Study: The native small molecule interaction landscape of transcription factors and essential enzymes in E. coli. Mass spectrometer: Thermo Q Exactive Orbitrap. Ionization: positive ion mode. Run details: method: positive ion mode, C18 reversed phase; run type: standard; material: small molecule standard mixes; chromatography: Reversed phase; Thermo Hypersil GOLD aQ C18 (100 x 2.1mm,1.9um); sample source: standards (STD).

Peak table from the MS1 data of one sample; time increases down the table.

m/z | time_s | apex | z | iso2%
313.201 | 248 | 3.7e4 | - | -
375.243 | 248 | 3.5e4 | - | -
244.169 | 248 | 3.4e4 | - | -
225.132 | 248 | 2.8e4 | - | -
464.374 | 248 | 2.2e4 | - | -
185.118 | 248 | 1.8e4 | - | -
177.055 | 249 | 2.1e5 | - | -
356.243 | 249 | 2.0e5 | 1 | -
339.178 | 249 | 1.7e5 | - | -
245.081 | 249 | 1.6e5 | - | -
219.102 | 249 | 1.5e5 | - | -
183.080 | 249 | 1.5e5 | - | -
469.058 | 249 | 1.4e5 | - | -
367.119 | 249 | 9.9e4 | - | -
171.138 | 249 | 9.9e4 | - | -
299.184 | 249 | 9.1e4 | - | -
162.015 | 249 | 8.5e4 | - | -
181.050 | 249 | 8.2e4 | - | -
342.228 | 249 | 8.1e4 | - | -
424.118 | 249 | 7.5e4 | - | -
317.195 | 249 | 7.2e4 | - | -
163.112 | 249 | 7.2e4 | - | -
190.062 | 249 | 7.1e4 | - | -
395.129 | 249 | 7.0e4 | - | -
365.105 | 249 | 6.7e4 | - | -
175.075 | 249 | 6.3e4 | - | -
273.109 | 249 | 6.1e4 | - | -
177.091 | 249 | 5.9e4 | - | -
401.082 | 249 | 5.7e4 | - | -
294.206 | 249 | 5.0e4 | - | -
263.127 | 249 | 4.9e4 | - | -
161.060 | 249 | 4.7e4 | - | -
390.106 | 249 | 4.6e4 | - | -
455.079 | 249 | 4.6e4 | - | -
153.055 | 249 | 4.6e4 | - | -
438.134 | 249 | 4.6e4 | - | -
367.143 | 249 | 4.1e4 | - | -
192.972 | 249 | 3.7e4 | - | -
508.311 | 249 | 3.7e4 | - | -
153.127 | 249 | 3.5e4 | - | -
239.059 | 249 | 3.4e4 | - | -
425.827 | 249 | 2.9e4 | - | -
385.129 | 249 | 2.9e4 | - | -
233.118 | 249 | 2.9e4 | - | -
198.969 | 249 | 2.6e4 | - | -
411.848 | 249 | 2.4e4 | - | -
299.295 | 249 | 2.4e4 | - | -
271.154 | 249 | 2.1e4 | - | -
192.175 | 249 | 2.0e4 | - | -
404.991 | 249 | 1.9e4 | - | -
467.876 | 249 | 1.8e4 | - | -
247.130 | 250 | 1.6e5 | - | -
312.244 | 250 | 1.0e5 | - | -
325.073 | 250 | 5.9e4 | - | -
237.960 | 250 | 5.1e4 | - | -
449.149 | 250 | 4.4e4 | - | -
349.108 | 250 | 4.2e4 | - | -
179.071 | 250 | 2.8e4 | - | -
256.960 | 250 | 2.7e4 | - | -
271.190 | 250 | 2.3e4 | - | -
193.970 | 250 | 2.3e4 | - | -
213.113 | 250 | 2.2e4 | - | -
238.144 | 251 | 2.1e5 | - | -
319.136 | 251 | 9.8e4 | - | -
333.115 | 251 | 9.7e4 | - | -
175.112 | 251 | 8.6e4 | - | -
305.120 | 251 | 8.4e4 | - | -
367.076 | 251 | 7.1e4 | - | -
351.148 | 251 | 6.5e4 | - | -
570.213 | 251 | 5.5e4 | - | -
259.169 | 251 | 4.0e4 | - | -
468.280 | 251 | 2.6e4 | - | -
383.206 | 251 | 1.9e4 | - | -
485.239 | 252 | 1.6e5 | 1 | -
217.123 | 252 | 1.2e5 | - | -
467.228 | 252 | 9.3e4 | - | -
400.285 | 252 | 7.7e4 | - | -
542.254 | 252 | 7.0e4 | - | -
269.175 | 252 | 5.4e4 | - | -
246.149 | 252 | 4.6e4 | - | -
507.221 | 252 | 4.3e4 | - | -
178.964 | 252 | 3.5e4 | - | -
490.301 | 252 | 3.3e4 | - | -
281.913 | 252 | 2.1e4 | - | -
189.978 | 252 | 1.8e4 | - | -
289.130 | 253 | 1.2e5 | - | -
285.206 | 253 | 3.1e4 | - | -
278.176 | 253 | 2.7e4 | - | -
310.202 | 253 | 2.2e4 | - | -
187.112 | 253 | 1.9e4 | - | -
251.976 | 253 | 1.8e4 | - | -
206.118 | 254 | 1.3e5 | - | -
349.200 | 254 | 5.8e4 | - | -
257.118 | 254 | 5.4e4 | - | -
498.297 | 254 | 4.8e4 | - | -
282.171 | 254 | 4.3e4 | - | -
224.201 | 254 | 3.7e4 | - | -
404.156 | 254 | 3.3e4 | - | -
273.185 | 254 | 3.0e4 | - | -
306.291 | 255 | 9.5e4 | - | -
